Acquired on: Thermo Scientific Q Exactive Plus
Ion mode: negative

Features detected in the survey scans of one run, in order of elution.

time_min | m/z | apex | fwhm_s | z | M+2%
14.89 | 124.0016 | 7.6e5 | 24 | - | -
14.90 | 375.1850 | 2.4e5 | 7 | 1 | 10
14.91 | 326.1879 | 1.9e5 | 15 | - | -
14.94 | 325.1844 | 1.0e6 | 15 | - | -
14.94 | 106.0411 | 6.1e5 | 2 | - | -
14.94 | 173.9785 | 1.4e5 | 23 | - | -
14.96 | 84.9907 | 6.3e5 | 15 | - | -
14.96 | 89.0245 | 2.5e5 | 7 | - | -
14.96 | 298.0059 | 2.2e5 | 20 | - | -
14.96 | 219.9841 | 1.1e5 | 24 | - | -
14.97 | 152.9782 | 1.4e5 | 24 | - | -
14.97 | 258.9950 | 1.0e5 | 23 | 1 | -
14.98 | 101.9809 | 4.1e5 | 25 | - | -
14.99 | 191.0076 | 4.3e5 | 24 | - | -
15.00 | 129.9758 | 1.1e5 | 19 | - | -
15.01 | 402.3017 | 1.3e5 | 2 | 1 | -
15.04 | 115.9207 | 1.3e6 | 5 | - | -
15.05 | 116.9285 | 3.1e5 | 4 | - | -
15.06 | 168.9868 | 1.5e5 | 24 | - | -
15.07 | 144.9235 | 6.7e5 | 4 | - | -
15.07 | 106.0411 | 5.7e5 | 2 | - | -
15.10 | 368.3171 | 1.8e5 | 3 | 1 | -
15.11 | 106.0410 | 6.2e5 | 2 | - | -
15.12 | 89.0245 | 2.2e5 | 14 | - | -
15.12 | 116.9209 | 1.5e5 | 6 | - | -
15.16 | 106.0411 | 7.4e5 | 3 | - | -
15.17 | 100.9336 | 7.5e5 | 4 | - | -
15.18 | 299.2592 | 2.7e5 | 3 | 1 | 2
15.18 | 481.1573 | 1.5e5 | 3 | 1 | 15
15.19 | 106.0411 | 8.6e5 | 3 | - | -
15.22 | 146.9660 | 1.9e5 | 23 | - | -
15.22 | 489.2286 | 1.1e5 | 3 | 1 | -
15.23 | 355.1585 | 2.8e5 | 5 | 1 | -
15.24 | 586.5057 | 2.0e5 | 4 | 1 | 10
15.24 | 394.3329 | 1.3e5 | 4 | 1 | -
15.24 | 509.2889 | 1.3e5 | 4 | 1 | -
15.24 | 187.9421 | 1.1e5 | 4 | - | -
15.25 | 325.1846 | 9.1e5 | 4 | 1 | 4
15.25 | 339.2002 | 2.3e5 | 3 | 1 | 5
15.25 | 255.2333 | 1.5e5 | 3 | 1 | -
